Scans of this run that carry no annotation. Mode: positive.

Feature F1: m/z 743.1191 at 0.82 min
622.029  999; 105.070  134; 623.034  132; 122.096  110; 540.001  39

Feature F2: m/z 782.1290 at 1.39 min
144.081  999; 622.029  213; 161.108  213; 145.085  160

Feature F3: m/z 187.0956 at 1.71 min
162.055  999; 116.049  351; 144.045  317; 89.041  86; 170.060  67; 109.065  46; 143.072  36

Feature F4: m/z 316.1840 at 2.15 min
171.099  999; 254.173  310; 216.123  145; 173.127  105; 159.066  95; 85.065  72; 117.071  72; 115.043  65; 123.081  63; 199.033  59

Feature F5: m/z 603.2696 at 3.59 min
415.165  999; 263.080  546; 245.071  383; 416.167  199; 227.060  186; 264.085  58; 433.172  54; 281.091  36; 417.169  31

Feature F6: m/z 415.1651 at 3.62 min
245.070  999; 263.081  964; 227.060  615; 209.050  202; 109.103  93; 264.084  89; 228.062  87; 265.080  84; 200.130  80; 413.250  79

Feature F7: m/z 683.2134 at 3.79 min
353.100  999; 354.103  311; 367.212  130; 383.204  87; 381.195  71; 365.193  59; 355.117  59; 295.097  56; 368.213  55; 182.079  48

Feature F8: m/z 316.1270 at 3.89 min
133.066  999; 123.045  442; 145.065  359; 107.050  208; 105.071  149; 134.069  129; 149.059  89; 165.055  79; 279.102  70; 161.061  65

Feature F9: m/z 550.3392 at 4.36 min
550.341  999; 547.321  77; 548.358  61; 251.127  53; 504.330  49; 349.202  45; 109.100  41; 548.284  41; 531.289  37; 133.102  36

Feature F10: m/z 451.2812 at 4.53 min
451.282  999; 157.062  737; 111.056  351; 133.066  184; 136.063  71; 448.308  70; 404.295  64; 145.066  60; 405.278  59; 159.080  53

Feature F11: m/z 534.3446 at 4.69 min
534.345  999; 488.341  155; 386.271  48; 489.347  42; 404.282  21; 387.275  12; 532.325  12; 490.352  11; 137.063  10; 163.077  8

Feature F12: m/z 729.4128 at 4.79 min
499.259  999; 305.128  533; 500.263  276; 287.119  178; 269.106  102; 306.133  72; 501.265  63; 323.139  52; 517.269  40; 288.122  34

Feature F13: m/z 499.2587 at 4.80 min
305.129  999; 287.118  577; 269.107  452; 306.133  120; 288.121  111; 499.260  99; 323.142  96; 251.096  91; 270.111  85; 231.093  66

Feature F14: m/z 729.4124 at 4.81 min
499.262  999; 305.130  366; 500.264  311; 287.116  145; 269.107  118; 306.129  61; 501.266  57; 323.141  57; 517.271  45; 349.199  41

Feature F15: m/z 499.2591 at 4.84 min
305.128  999; 287.118  537; 269.106  400; 499.260  176; 497.269  119; 288.124  113; 275.202  93; 323.139  88; 306.128  83; 181.088  76

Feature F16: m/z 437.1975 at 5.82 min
437.195  999; 184.076  133; 237.111  131; 109.103  119; 163.074  101; 251.129  94; 104.108  90; 151.075  89; 209.076  89; 133.105  83

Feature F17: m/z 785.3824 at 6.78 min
785.379  999; 133.090  89; 295.154  87; 123.043  82; 197.082  76; 783.444  75; 311.148  73; 177.089  60; 255.123  60; 99.047  59

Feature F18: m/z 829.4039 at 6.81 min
829.399  999; 123.044  143; 271.117  123; 237.110  116; 123.082  114; 827.432  110; 327.183  109; 133.085  99; 179.103  97; 397.184  87

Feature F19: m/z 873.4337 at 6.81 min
873.433  999; 576.276  100; 497.244  89; 209.080  89; 137.059  85; 871.481  84; 123.043  83; 181.086  77; 451.239  77; 291.232  76

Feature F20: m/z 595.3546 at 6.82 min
595.352  999; 133.087  217; 123.044  157; 89.062  156; 593.350  146; 495.258  114; 593.427  102; 177.115  101; 566.666  99; 551.335  86

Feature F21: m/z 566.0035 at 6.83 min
566.000  999; 564.329  226; 133.089  179; 121.067  157; 451.243  148; 563.996  143; 495.259  139; 267.122  111; 247.205  103; 189.044  95

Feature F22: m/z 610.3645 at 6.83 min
610.363  999; 133.088  196; 551.268  172; 608.024  157; 608.357  123; 123.042  117; 573.346  96; 89.061  95; 177.113  94; 317.213  93

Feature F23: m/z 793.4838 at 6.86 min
793.480  999; 247.207  59; 133.088  46; 749.453  43; 177.114  37; 291.235  28; 749.961  28; 89.063  24; 727.446  24; 155.101  23

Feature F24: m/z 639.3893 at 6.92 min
639.387  999; 341.208  83; 637.436  40; 89.060  39; 133.088  32; 341.159  31; 197.079  31; 209.080  31; 123.044  30; 247.207  24

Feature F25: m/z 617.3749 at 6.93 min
617.374  999; 540.012  804; 319.226  742; 477.993  426; 558.021  274; 455.991  174; 476.000  158; 393.975  144; 320.230  117; 415.974  108

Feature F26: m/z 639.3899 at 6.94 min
639.386  999; 341.210  225; 357.233  97; 353.200  89; 209.080  71; 123.043  64; 342.218  57; 339.224  51; 375.240  51; 341.157  46

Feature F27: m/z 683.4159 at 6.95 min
683.414  999; 291.233  48; 385.184  43; 255.121  40; 209.079  37; 681.410  37; 197.079  37; 237.116  36; 251.130  35; 89.060  32

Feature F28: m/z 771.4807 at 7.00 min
123.044  999; 137.060  960; 253.108  849; 163.075  805; 267.117  790; 223.094  737; 181.087  708; 768.451  679; 451.235  664; 255.125  654

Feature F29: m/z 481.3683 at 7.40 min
481.371  999; 123.043  88; 197.082  82; 295.156  71; 178.099  69; 251.130  67; 277.139  65; 209.083  65; 195.101  61; 95.087  59

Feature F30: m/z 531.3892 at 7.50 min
531.391  999; 209.078  39; 181.085  35; 137.059  34; 255.127  32; 123.041  31; 123.082  31; 267.122  24; 211.098  23; 325.168  22

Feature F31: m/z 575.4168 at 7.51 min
575.416  999; 181.085  104; 253.145  60; 329.163  59; 237.114  57; 535.278  54; 255.120  51; 137.057  47; 123.045  44; 573.297  40

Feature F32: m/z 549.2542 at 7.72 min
549.255  999; 521.258  409; 375.176  119; 522.261  111; 493.265  110; 478.239  65; 421.243  58; 494.266  50; 433.206  49; 523.279  48

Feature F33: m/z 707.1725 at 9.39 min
707.171  999; 329.159  201; 123.042  178; 255.120  168; 197.079  163; 211.096  135; 209.080  134; 137.059  126; 195.101  96; 183.066  90

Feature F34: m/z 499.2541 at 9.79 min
123.043  999; 181.085  772; 237.112  700; 137.058  564; 197.081  471; 223.096  409; 255.123  395; 195.099  375; 193.083  352; 177.089  324

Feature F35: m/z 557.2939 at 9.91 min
123.043  999; 181.084  690; 197.081  460; 209.080  390; 137.058  369; 183.064  369; 195.101  313; 237.113  310; 295.153  290; 311.145  283

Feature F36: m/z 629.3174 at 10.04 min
123.042  999; 255.122  714; 329.157  659; 137.059  655; 181.084  534; 237.113  480; 197.078  450; 195.101  368; 341.161  337; 223.097  332

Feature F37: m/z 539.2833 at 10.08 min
237.112  999; 123.043  713; 181.085  435; 537.275  424; 195.100  381; 193.084  374; 295.153  362; 223.096  343; 137.058  333; 539.290  325

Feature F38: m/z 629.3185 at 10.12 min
123.043  999; 329.159  862; 197.080  661; 209.080  653; 237.112  621; 181.084  563; 325.164  466; 195.100  454; 255.123  450; 137.058  363

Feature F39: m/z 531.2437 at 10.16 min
123.043  999; 137.058  577; 255.120  436; 197.080  402; 529.454  371; 181.084  356; 179.069  313; 211.096  295; 195.102  243; 209.078  238

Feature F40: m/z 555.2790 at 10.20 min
123.043  999; 237.112  772; 181.084  605; 197.080  568; 195.101  559; 137.058  475; 209.082  382; 295.152  366; 223.095  350; 121.063  327

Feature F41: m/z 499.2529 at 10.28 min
123.043  999; 181.085  858; 237.111  631; 195.099  476; 255.121  473; 209.080  351; 179.069  315; 295.153  307; 223.096  304; 137.058  296

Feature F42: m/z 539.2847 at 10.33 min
123.043  999; 181.086  566; 237.110  563; 209.078  512; 537.304  423; 195.100  415; 223.095  404; 137.058  381; 537.264  325; 295.154  313

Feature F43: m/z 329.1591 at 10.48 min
255.122  999; 183.064  713; 123.043  500; 181.086  433; 197.080  406; 121.065  294; 137.061  213; 329.162  186; 125.021  170; 327.180  170

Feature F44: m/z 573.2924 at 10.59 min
123.042  999; 181.085  933; 237.112  809; 197.080  737; 255.122  675; 137.059  644; 209.078  623; 195.101  555; 571.508  529; 329.159  507

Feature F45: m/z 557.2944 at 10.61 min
123.043  999; 195.101  777; 181.085  661; 237.111  555; 295.153  516; 197.080  469; 209.080  432; 137.058  395; 255.121  377; 221.114  344

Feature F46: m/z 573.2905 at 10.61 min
123.042  999; 181.084  959; 255.121  691; 197.079  677; 237.110  600; 137.059  573; 195.099  548; 329.159  491; 223.095  401; 183.064  393

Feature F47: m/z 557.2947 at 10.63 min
123.042  999; 181.085  904; 237.111  538; 197.080  506; 137.058  436; 295.155  422; 251.128  417; 255.123  395; 195.099  360; 193.085  339

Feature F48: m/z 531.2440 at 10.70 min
197.080  999; 123.043  912; 181.086  664; 137.059  656; 255.123  605; 195.099  540; 211.095  503; 209.080  448; 179.070  424; 237.112  392

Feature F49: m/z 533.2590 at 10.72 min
123.043  999; 197.079  735; 255.123  579; 137.059  558; 181.086  472; 209.081  322; 531.371  287; 211.097  280; 179.068  257; 251.125  257

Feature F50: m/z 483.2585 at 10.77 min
123.043  999; 237.110  956; 181.085  774; 209.078  562; 195.100  548; 179.068  534; 295.154  528; 223.097  484; 193.083  460; 351.181  409

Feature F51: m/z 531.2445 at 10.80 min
123.044  999; 255.121  570; 197.079  530; 137.059  490; 209.079  458; 181.085  450; 195.100  387; 211.093  260; 183.063  222; 269.137  218

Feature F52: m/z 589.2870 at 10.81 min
123.043  999; 329.158  589; 197.080  527; 255.123  518; 181.084  511; 137.058  427; 237.111  391; 195.101  318; 251.126  313; 295.154  259

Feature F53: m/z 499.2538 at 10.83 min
123.043  999; 237.111  845; 181.085  817; 295.153  565; 195.100  533; 255.124  525; 137.059  480; 309.170  410; 209.081  394; 197.079  385

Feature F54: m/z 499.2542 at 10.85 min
123.043  999; 181.086  629; 237.112  598; 195.101  401; 255.121  383; 179.069  343; 223.097  335; 197.079  330; 137.059  327; 183.064  299

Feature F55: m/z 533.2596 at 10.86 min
123.043  999; 255.122  619; 197.079  537; 181.084  472; 137.059  390; 179.071  338; 531.438  329; 195.101  308; 211.096  291; 531.392  251

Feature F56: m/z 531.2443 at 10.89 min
123.043  999; 255.122  559; 181.086  433; 197.080  408; 137.059  384; 209.080  319; 195.101  312; 193.084  307; 267.123  265; 211.095  259

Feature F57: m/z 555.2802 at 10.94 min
123.043  999; 181.085  672; 237.112  491; 195.101  395; 295.154  384; 209.078  374; 255.122  369; 197.079  346; 179.069  331; 137.059  305

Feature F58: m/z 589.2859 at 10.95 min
123.042  999; 197.080  697; 329.158  639; 255.121  634; 137.058  538; 195.101  525; 181.084  478; 237.110  438; 209.079  390; 211.096  355

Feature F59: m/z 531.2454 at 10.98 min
123.043  999; 181.085  602; 137.058  599; 255.121  535; 209.081  455; 197.081  368; 267.120  347; 211.096  328; 193.086  255; 237.110  241

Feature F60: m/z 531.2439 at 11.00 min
123.042  999; 137.058  631; 255.123  629; 197.078  623; 181.085  480; 267.123  361; 211.096  358; 193.085  278; 209.078  273; 179.069  240

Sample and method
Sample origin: Ceratotherium simum simum
Instrument: maXis
Preparation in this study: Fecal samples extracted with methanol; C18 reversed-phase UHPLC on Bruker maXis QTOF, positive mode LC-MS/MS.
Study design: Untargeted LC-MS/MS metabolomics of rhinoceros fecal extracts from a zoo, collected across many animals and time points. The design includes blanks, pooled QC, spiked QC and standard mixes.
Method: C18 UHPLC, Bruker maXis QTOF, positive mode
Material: feces
Extract: methanol
Title: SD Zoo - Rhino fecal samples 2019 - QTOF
